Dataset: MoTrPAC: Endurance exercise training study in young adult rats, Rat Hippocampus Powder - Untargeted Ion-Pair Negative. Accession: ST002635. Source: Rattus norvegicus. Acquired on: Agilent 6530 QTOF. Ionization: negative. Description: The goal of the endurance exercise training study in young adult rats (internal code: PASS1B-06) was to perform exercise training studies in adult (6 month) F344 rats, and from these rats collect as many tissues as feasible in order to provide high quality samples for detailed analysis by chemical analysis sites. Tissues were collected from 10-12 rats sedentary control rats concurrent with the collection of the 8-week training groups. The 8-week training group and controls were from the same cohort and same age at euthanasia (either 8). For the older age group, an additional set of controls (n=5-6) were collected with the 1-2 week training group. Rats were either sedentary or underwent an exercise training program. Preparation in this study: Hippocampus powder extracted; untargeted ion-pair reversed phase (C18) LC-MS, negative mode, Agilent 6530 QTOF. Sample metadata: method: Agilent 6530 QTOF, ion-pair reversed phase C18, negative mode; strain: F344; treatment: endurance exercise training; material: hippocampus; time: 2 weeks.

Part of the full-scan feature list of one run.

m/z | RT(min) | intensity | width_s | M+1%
976.115 | 9.45 | 1.7e3 | 11 | -
890.135 | 9.45 | 1.5e3 | 6 | -
975.118 | 9.45 | 1.3e3 | 6 | -
755.110 | 9.45 | 1.3e3 | 5 | -
1022.116 | 9.47 | 4.8e3 | 8 | -
521.105 | 9.47 | 3.8e3 | 12 | 29
931.161 | 9.47 | 2.3e3 | 5 | 61
742.115 | 9.47 | 2.3e3 | 7 | 28
1038.081 | 9.47 | 1.5e3 | 11 | 52
732.068 | 9.47 | 1.5e3 | 8 | 30
726.032 | 9.47 | 1.1e3 | 10 | -
405.007 | 9.47 | 1.0e3 | 7 | -
302.099 | 9.48 | 4.1e3 | 7 | 30
1095.044 | 9.48 | 3.5e3 | 14 | 36
1044.096 | 9.48 | 1.5e3 | 5 | 34
387.044 | 9.50 | 3.5e3 | 10 | -
499.129 | 9.50 | 2.6e3 | 6 | 45
580.057 | 9.50 | 2.4e3 | 10 | 26
543.086 | 9.50 | 1.9e3 | 12 | 45
676.090 | 9.50 | 1.7e3 | 13 | 42
477.147 | 9.50 | 1.2e3 | 7 | -
546.106 | 9.50 | 1.2e3 | 7 | -
752.131 | 9.50 | 1.1e3 | 9 | 51
759.115 | 9.52 | 2.1e3 | 7 | -
718.138 | 9.52 | 1.5e3 | 4 | -
937.148 | 9.52 | 1.5e3 | 5 | 53
602.037 | 9.52 | 9.9e2 | 9 | -
612.064 | 9.53 | 3.1e3 | 6 | 18
1028.105 | 9.53 | 3.1e3 | 5 | 52
415.034 | 9.53 | 3.0e3 | 9 | 18
1000.110 | 9.53 | 2.8e3 | 6 | -
1023.113 | 9.53 | 2.2e3 | 16 | -
130.051 | 9.53 | 2.0e3 | 14 | -
505.060 | 9.53 | 1.7e3 | 7 | -
688.061 | 9.53 | 1.5e3 | 7 | -
998.095 | 9.53 | 1.4e3 | 15 | -
740.115 | 9.53 | 1.3e3 | 9 | 76
710.042 | 9.53 | 1.2e3 | 7 | -
491.031 | 9.53 | 1.1e3 | 9 | -
752.043 | 9.53 | 1.0e3 | 5 | -
1004.116 | 9.55 | 4.2e3 | 5 | 36
1026.098 | 9.55 | 1.8e3 | 5 | 48
1177.155 | 9.55 | 1.6e3 | 7 | 59
730.063 | 9.55 | 1.3e3 | 5 | -
385.086 | 9.55 | 1.2e3 | 6 | -
903.100 | 9.55 | 1.1e3 | 5 | -
686.122 | 9.57 | 4.7e3 | 8 | 44
653.079 | 9.57 | 2.0e3 | 5 | -
610.058 | 9.57 | 1.5e3 | 7 | -
273.965 | 9.57 | 1.4e3 | 6 | -
450.030 | 9.57 | 1.2e3 | 5 | -
456.048 | 9.58 | 4.8e3 | 6 | -
478.030 | 9.58 | 2.2e3 | 6 | -
675.060 | 9.58 | 1.9e3 | 4 | -
415.096 | 9.58 | 1.3e3 | 8 | -
673.054 | 9.58 | 1.2e3 | 5 | -
633.126 | 9.60 | 1.8e3 | 14 | -
281.001 | 9.60 | 1.3e3 | 5 | -
540.056 | 9.60 | 1.2e3 | 8 | -
974.106 | 9.60 | 1.0e3 | 4 | -
1169.123 | 9.62 | 1.6e3 | 5 | -
862.054 | 9.62 | 1.1e3 | 6 | -
777.073 | 9.63 | 3.3e3 | 4 | 32
1183.077 | 9.63 | 2.6e3 | 5 | -
665.022 | 9.63 | 2.4e3 | 6 | -
662.048 | 9.63 | 1.9e3 | 6 | -
1147.143 | 9.63 | 1.7e3 | 4 | 46
1170.213 | 9.63 | 1.6e3 | 5 | -
906.126 | 9.63 | 1.5e3 | 9 | -
659.113 | 9.63 | 1.4e3 | 5 | -
792.129 | 9.63 | 1.3e3 | 13 | -
884.136 | 9.63 | 1.3e3 | 9 | -
771.063 | 9.63 | 1.1e3 | 3 | -
799.056 | 9.63 | 1.0e3 | 8 | -
927.103 | 9.63 | 1.0e3 | 7 | -
1192.191 | 9.63 | 1.0e3 | 5 | -
1029.056 | 9.63 | 9.7e2 | 6 | -
856.068 | 9.65 | 2.7e3 | 5 | -
832.031 | 9.65 | 2.6e3 | 5 | -
1106.068 | 9.65 | 2.3e3 | 4 | -
497.100 | 9.65 | 2.1e3 | 7 | 37
228.997 | 9.65 | 1.5e3 | 7 | -
682.127 | 9.65 | 1.4e3 | 13 | -
878.048 | 9.65 | 1.3e3 | 5 | -
1128.052 | 9.65 | 1.3e3 | 6 | -
660.099 | 9.65 | 1.3e3 | 11 | -
591.095 | 9.65 | 1.2e3 | 9 | -
547.002 | 9.65 | 1.0e3 | 6 | -
1084.088 | 9.67 | 2.8e3 | 5 | 33
834.087 | 9.67 | 2.4e3 | 6 | -
917.121 | 9.67 | 1.7e3 | 5 | -
939.107 | 9.67 | 1.5e3 | 7 | -
905.126 | 9.67 | 1.4e3 | 6 | -
961.087 | 9.67 | 1.3e3 | 6 | -
917.049 | 9.67 | 1.2e3 | 6 | -
1062.027 | 9.67 | 1.1e3 | 11 | -
826.019 | 9.67 | 1.1e3 | 7 | -
1045.051 | 9.68 | 3.9e3 | 6 | 39
687.050 | 9.68 | 3.5e3 | 9 | 30
1108.093 | 9.68 | 2.4e3 | 5 | 51
718.040 | 9.68 | 1.9e3 | 7 | -
1130.074 | 9.68 | 1.7e3 | 5 | 45
437.017 | 9.68 | 1.5e3 | 5 | -
275.017 | 9.68 | 1.4e3 | 6 | -
1152.056 | 9.68 | 1.2e3 | 7 | -
709.032 | 9.68 | 1.1e3 | 10 | -
672.020 | 9.70 | 4.4e3 | 6 | -
962.067 | 9.70 | 2.7e3 | 5 | 36
694.002 | 9.70 | 2.2e3 | 5 | -
801.078 | 9.70 | 2.0e3 | 5 | -
968.043 | 9.70 | 2.0e3 | 3 | -
823.059 | 9.70 | 1.3e3 | 4 | 43
1137.025 | 9.70 | 1.3e3 | 4 | -
138.971 | 9.70 | 1.3e3 | 8 | -
715.985 | 9.70 | 1.2e3 | 6 | -
990.028 | 9.70 | 1.2e3 | 4 | -
358.052 | 9.70 | 1.1e3 | 6 | -
740.022 | 9.70 | 1.1e3 | 4 | -
1006.029 | 9.70 | 1.1e3 | 5 | -
1067.035 | 9.70 | 1.0e3 | 5 | -
868.001 | 9.72 | 3.1e3 | 5 | -
929.007 | 9.72 | 2.7e3 | 6 | 42
678.099 | 9.72 | 2.6e3 | 5 | 31
463.999 | 9.72 | 2.6e3 | 7 | -
424.978 | 9.72 | 1.5e3 | 4 | -
604.105 | 9.72 | 1.3e3 | 6 | -
985.052 | 9.72 | 1.1e3 | 5 | -
632.999 | 9.72 | 9.8e2 | 4 | -
526.997 | 9.73 | 2.2e3 | 7 | -
548.976 | 9.73 | 1.4e3 | 9 | -
628.012 | 9.73 | 1.3e3 | 5 | -
889.983 | 9.73 | 1.2e3 | 5 | -
404.011 | 9.73 | 1.2e3 | 4 | -
146.966 | 9.73 | 1.2e3 | 10 | -
504.077 | 9.75 | 4.0e3 | 6 | -
639.019 | 9.75 | 3.1e3 | 4 | -
487.970 | 9.75 | 9.7e2 | 5 | -
59.015 | 9.77 | 2.8e3 | 7 | -
381.987 | 9.77 | 2.5e3 | 4 | -
124.008 | 9.77 | 2.3e3 | 7 | -
119.036 | 9.77 | 1.6e3 | 10 | -
708.143 | 9.77 | 1.5e3 | 7 | -
1185.092 | 9.78 | 2.9e3 | 4 | 47
939.070 | 9.78 | 2.4e3 | 5 | -
539.986 | 9.78 | 1.8e3 | 5 | -
827.046 | 9.78 | 1.7e3 | 11 | 41
709.112 | 9.78 | 1.4e3 | 6 | -
561.966 | 9.78 | 1.2e3 | 6 | -
764.051 | 9.80 | 4.2e3 | 7 | 38
306.077 | 9.80 | 2.6e3 | 6 | -
959.986 | 9.80 | 2.5e3 | 5 | -
529.123 | 9.80 | 1.3e3 | 5 | -
1009.989 | 9.80 | 1.1e3 | 10 | -
152.002 | 9.80 | 1.0e3 | 6 | -
605.107 | 9.82 | 4.4e3 | 6 | -
369.276 | 9.82 | 1.8e3 | 10 | -
938.003 | 9.82 | 1.6e3 | 4 | -
884.002 | 9.82 | 1.5e3 | 4 | -
96.961 | 9.83 | 4.4e3 | 7 | -
194.928 | 9.83 | 3.7e3 | 6 | -
696.143 | 9.83 | 2.8e3 | 7 | 37
1107.139 | 9.83 | 2.7e3 | 5 | 43
806.048 | 9.83 | 2.6e3 | 4 | -
882.034 | 9.83 | 2.6e3 | 3 | -
904.015 | 9.83 | 2.0e3 | 4 | -
1180.026 | 9.83 | 1.2e3 | 6 | -
1104.044 | 9.85 | 2.4e3 | 6 | 34
771.077 | 9.85 | 1.8e3 | 4 | -
514.037 | 9.85 | 1.3e3 | 15 | -
1045.139 | 9.85 | 1.2e3 | 4 | -
1102.079 | 9.85 | 1.1e3 | 4 | -
1048.077 | 9.87 | 4.6e3 | 5 | 49
798.935 | 9.87 | 2.6e3 | 6 | -
641.204 | 9.87 | 2.6e3 | 6 | -
820.916 | 9.87 | 2.4e3 | 4 | -
1042.060 | 9.87 | 1.9e3 | 4 | -
1160.910 | 9.87 | 1.7e3 | 4 | -
523.992 | 9.88 | 4.0e3 | 9 | -
722.949 | 9.88 | 3.9e3 | 7 | -
782.017 | 9.88 | 2.5e3 | 9 | -
436.956 | 9.88 | 2.4e3 | 7 | -
716.938 | 9.88 | 1.4e3 | 7 | -
951.141 | 9.88 | 1.2e3 | 7 | 43
744.935 | 9.88 | 1.0e3 | 7 | -
720.012 | 9.90 | 3.6e3 | 7 | 22
1143.970 | 9.90 | 2.5e3 | 8 | -
885.969 | 9.90 | 2.5e3 | 5 | -
1147.043 | 9.90 | 1.4e3 | 8 | -
1084.927 | 9.90 | 1.4e3 | 6 | -
1135.108 | 9.90 | 1.4e3 | 9 | -
934.057 | 9.90 | 1.3e3 | 8 | -
1169.022 | 9.90 | 1.1e3 | 9 | -
1169.084 | 9.90 | 1.1e3 | 11 | -
1112.031 | 9.90 | 9.7e2 | 8 | -
912.075 | 9.92 | 3.3e3 | 6 | 37
807.046 | 9.92 | 2.9e3 | 9 | 25
1171.963 | 9.92 | 2.3e3 | 7 | 41
773.085 | 9.92 | 1.5e3 | 11 | -
1056.934 | 9.92 | 1.5e3 | 6 | -
612.009 | 9.92 | 1.3e3 | 13 | -
736.007 | 9.92 | 1.1e3 | 7 | -
648.977 | 9.92 | 9.8e2 | 4 | -
708.995 | 9.93 | 4.5e3 | 5 | 24
781.036 | 9.93 | 2.9e3 | 8 | -
772.038 | 9.93 | 2.5e3 | 6 | -
868.070 | 9.93 | 2.2e3 | 7 | -
368.999 | 9.93 | 1.9e3 | 5 | -
594.061 | 9.93 | 1.8e3 | 7 | -
485.103 | 9.93 | 1.3e3 | 12 | -
537.999 | 9.93 | 1.3e3 | 11 | -
1158.006 | 9.95 | 3.6e3 | 5 | 29
441.041 | 9.95 | 2.4e3 | 7 | -
681.073 | 9.95 | 2.4e3 | 6 | -
803.969 | 9.95 | 2.2e3 | 5 | -
1021.086 | 9.95 | 2.2e3 | 10 | 41
1136.028 | 9.95 | 1.8e3 | 4 | -
831.964 | 9.95 | 1.7e3 | 8 | -
1070.973 | 9.95 | 1.7e3 | 7 | -
869.049 | 9.95 | 1.7e3 | 12 | -
826.038 | 9.95 | 1.7e3 | 5 | -
730.976 | 9.95 | 1.6e3 | 4 | -
734.125 | 9.95 | 1.0e3 | 7 | -
897.014 | 9.97 | 4.5e3 | 9 | 35
693.000 | 9.97 | 4.5e3 | 6 | 15
1109.983 | 9.97 | 3.9e3 | 5 | -
1088.002 | 9.97 | 3.4e3 | 5 | 30
1175.036 | 9.97 | 3.1e3 | 5 | 41
1120.028 | 9.97 | 2.7e3 | 5 | 35
1142.008 | 9.97 | 2.7e3 | 5 | 54
818.007 | 9.97 | 2.5e3 | 7 | -
532.981 | 9.97 | 2.2e3 | 11 | -
530.007 | 9.97 | 2.2e3 | 11 | -
1022.952 | 9.97 | 2.0e3 | 5 | -
1163.993 | 9.97 | 1.5e3 | 4 | -
670.959 | 9.97 | 1.5e3 | 8 | -
891.012 | 9.97 | 1.4e3 | 10 | -
918.996 | 9.97 | 1.3e3 | 5 | -
1054.979 | 9.97 | 1.3e3 | 5 | -
893.895 | 9.97 | 1.1e3 | 6 | -
1197.017 | 9.98 | 2.8e3 | 5 | -
682.956 | 9.98 | 2.7e3 | 5 | -
802.016 | 9.98 | 2.3e3 | 6 | 35
697.182 | 9.98 | 1.8e3 | 6 | -
690.985 | 9.98 | 1.7e3 | 4 | -
1131.968 | 9.98 | 1.6e3 | 5 | -
1102.016 | 9.98 | 9.6e2 | 5 | -
769.988 | 10.00 | 3.1e3 | 6 | -
674.986 | 10.00 | 1.8e3 | 6 | -
673.970 | 10.00 | 1.2e3 | 11 | -
980.932 | 10.00 | 1.2e3 | 7 | -
823.999 | 10.00 | 1.0e3 | 4 | -
1038.175 | 10.00 | 1.0e3 | 12 | -
662.012 | 10.02 | 2.5e3 | 8 | 38
552.997 | 10.02 | 1.5e3 | 5 | -
683.215 | 10.02 | 1.5e3 | 6 | 35
683.994 | 10.02 | 1.3e3 | 6 | -
320.978 | 10.02 | 1.2e3 | 6 | -
1133.001 | 10.02 | 1.2e3 | 8 | -
405.029 | 10.03 | 3.9e3 | 4 | -
518.084 | 10.05 | 1.2e3 | 6 | -
604.105 | 10.07 | 2.8e3 | 6 | 37
674.083 | 10.07 | 1.8e3 | 10 | -
684.140 | 10.08 | 1.1e3 | 7 | -
720.143 | 10.10 | 2.6e3 | 9 | -
916.212 | 10.10 | 1.2e3 | 7 | -
938.190 | 10.10 | 1.2e3 | 6 | -
493.108 | 10.12 | 1.3e3 | 6 | -
633.126 | 10.13 | 1.2e3 | 22 | -
803.839 | 10.13 | 1.1e3 | 18 | -
888.348 | 10.13 | 1.0e3 | 5 | 36
686.050 | 10.18 | 9.7e2 | 9 | -
700.966 | 10.20 | 4.3e3 | 7 | 16
722.949 | 10.20 | 2.6e3 | 6 | -
1062.940 | 10.20 | 1.4e3 | 4 | 45
744.932 | 10.20 | 1.3e3 | 8 | -
768.219 | 10.20 | 1.3e3 | 9 | -
360.971 | 10.20 | 1.0e3 | 7 | -
889.945 | 10.20 | 1.0e3 | 9 | -
338.989 | 10.22 | 1.8e3 | 8 | -
766.110 | 10.22 | 1.3e3 | 6 | -
1040.963 | 10.22 | 1.3e3 | 5 | -
744.128 | 10.22 | 1.3e3 | 6 | -
845.984 | 10.22 | 1.1e3 | 6 | -
404.131 | 10.23 | 2.7e3 | 7 | 27
426.113 | 10.23 | 1.1e3 | 5 | -
762.169 | 10.25 | 3.5e3 | 6 | 36
527.971 | 10.25 | 1.5e3 | 15 | -
689.159 | 10.27 | 2.1e3 | 7 | 51
565.145 | 10.27 | 1.3e3 | 6 | -
466.050 | 10.27 | 9.7e2 | 6 | -
726.172 | 10.28 | 2.7e3 | 7 | 42
302.043 | 10.28 | 2.1e3 | 5 | -
784.063 | 10.28 | 9.9e2 | 5 | -
299.068 | 10.28 | 9.7e2 | 7 | -
217.065 | 10.30 | 2.1e3 | 6 | -
444.070 | 10.30 | 1.4e3 | 7 | -
387.024 | 10.30 | 1.1e3 | 10 | -
1071.216 | 10.31 | 3.8e3 | 7 | 38
909.378 | 10.31 | 3.2e3 | 6 | 44
1093.199 | 10.31 | 2.2e3 | 8 | 56
785.161 | 10.31 | 1.7e3 | 6 | 60
729.170 | 10.31 | 1.4e3 | 7 | -
1115.178 | 10.31 | 1.3e3 | 6 | -
764.555 | 10.31 | 1.2e3 | 16 | 68
61.989 | 10.33 | 4.8e3 | 22 | -
734.159 | 10.33 | 1.8e3 | 11 | 39
761.581 | 10.33 | 1.1e3 | 36 | -
130.944 | 10.33 | 1.0e3 | 41 | -
732.164 | 10.35 | 1.4e3 | 6 | 50
796.056 | 10.36 | 1.2e3 | 5 | -
705.150 | 10.36 | 1.1e3 | 5 | -
695.101 | 10.38 | 4.5e3 | 8 | 21
752.095 | 10.38 | 3.5e3 | 8 | 30
683.165 | 10.38 | 3.5e3 | 9 | 23
711.110 | 10.38 | 2.8e3 | 7 | 57
637.123 | 10.38 | 2.6e3 | 4 | -
1043.157 | 10.38 | 2.2e3 | 8 | 57
717.083 | 10.38 | 2.2e3 | 8 | 35
643.081 | 10.38 | 2.2e3 | 7 | -
432.025 | 10.38 | 1.6e3 | 5 | -
985.176 | 10.38 | 1.5e3 | 5 | -
854.043 | 10.38 | 1.4e3 | 7 | -
965.998 | 10.38 | 1.0e3 | 25 | -
1031.225 | 10.38 | 1.0e3 | 4 | -
774.075 | 10.38 | 1.0e3 | 8 | -
347.048 | 10.40 | 4.3e3 | 6 | 22
388.061 | 10.40 | 4.3e3 | 7 | -
941.212 | 10.40 | 3.8e3 | 5 | 32
650.146 | 10.40 | 3.8e3 | 8 | -
410.043 | 10.40 | 3.5e3 | 6 | 32
963.195 | 10.40 | 2.6e3 | 4 | 46
1015.164 | 10.40 | 2.5e3 | 7 | 45
665.065 | 10.40 | 2.4e3 | 7 | -
689.090 | 10.40 | 2.4e3 | 5 | -
572.217 | 10.40 | 1.9e3 | 7 | -
1180.116 | 10.40 | 1.8e3 | 6 | 58
1037.157 | 10.40 | 1.8e3 | 4 | -
771.095 | 10.40 | 1.6e3 | 6 | -
495.020 | 10.40 | 1.5e3 | 9 | -
672.133 | 10.40 | 1.1e3 | 8 | -
862.988 | 10.40 | 1.1e3 | 4 | -
407.068 | 10.40 | 1.1e3 | 7 | -
1196.108 | 10.40 | 9.7e2 | 9 | -
289.068 | 10.41 | 4.8e3 | 5 | -
667.107 | 10.41 | 4.6e3 | 6 | 28
593.159 | 10.41 | 4.4e3 | 5 | 44
949.213 | 10.41 | 3.9e3 | 5 | 38
749.115 | 10.41 | 3.7e3 | 6 | 24
1078.168 | 10.41 | 3.4e3 | 6 | 54
1075.186 | 10.41 | 3.1e3 | 5 | -
933.247 | 10.41 | 2.9e3 | 5 | 57
1158.132 | 10.41 | 2.7e3 | 5 | 48
1056.185 | 10.41 | 2.6e3 | 6 | -
812.152 | 10.41 | 2.4e3 | 6 | 34
128.036 | 10.41 | 2.4e3 | 5 | -
991.136 | 10.41 | 2.4e3 | 6 | 36
1188.441 | 10.41 | 2.3e3 | 6 | 64
976.216 | 10.41 | 2.2e3 | 6 | -
271.057 | 10.41 | 1.9e3 | 5 | -
1097.171 | 10.41 | 1.8e3 | 6 | -
226.037 | 10.41 | 1.8e3 | 5 | -
1053.200 | 10.41 | 1.6e3 | 6 | -
1100.149 | 10.41 | 1.6e3 | 7 | -
68.079 | 10.41 | 1.6e3 | 7 | -
401.058 | 10.41 | 1.5e3 | 7 | -
937.216 | 10.41 | 1.5e3 | 6 | -
674.180 | 10.41 | 1.4e3 | 6 | -
1174.127 | 10.41 | 1.3e3 | 7 | 66
798.342 | 10.41 | 1.3e3 | 5 | -
626.144 | 10.41 | 1.3e3 | 7 | 63
550.107 | 10.41 | 1.2e3 | 6 | -
840.388 | 10.41 | 1.2e3 | 5 | -
647.129 | 10.41 | 1.1e3 | 6 | 50
1138.219 | 10.41 | 1.1e3 | 8 | -
666.143 | 10.41 | 1.0e3 | 7 | -
146.046 | 10.43 | 4.2e3 | 5 | -
823.154 | 10.43 | 4.0e3 | 6 | 25
832.061 | 10.43 | 3.9e3 | 8 | 34
727.131 | 10.43 | 2.6e3 | 6 | 41
96.010 | 10.43 | 2.6e3 | 5 | -
848.057 | 10.43 | 2.5e3 | 8 | -
730.113 | 10.43 | 2.3e3 | 8 | -
68.162 | 10.43 | 1.9e3 | 6 | -
845.134 | 10.43 | 1.7e3 | 5 | -
68.246 | 10.43 | 1.6e3 | 7 | -
68.328 | 10.43 | 1.4e3 | 6 | -
1166.460 | 10.43 | 1.4e3 | 5 | 60
862.371 | 10.43 | 1.3e3 | 7 | -
182.047 | 10.43 | 1.2e3 | 4 | -
1003.194 | 10.43 | 1.1e3 | 7 | -
1014.185 | 10.43 | 1.1e3 | 7 | -
1035.159 | 10.45 | 1.0e3 | 6 | 52
847.135 | 10.46 | 1.2e3 | 5 | -
1114.211 | 10.48 | 4.3e3 | 4 | -
1136.190 | 10.48 | 3.2e3 | 5 | 38
1013.178 | 10.48 | 2.3e3 | 6 | -
810.120 | 10.50 | 4.4e3 | 5 | 30
587.097 | 10.50 | 3.0e3 | 6 | -
743.027 | 10.50 | 1.4e3 | 6 | -
693.188 | 10.51 | 2.3e3 | 6 | 43
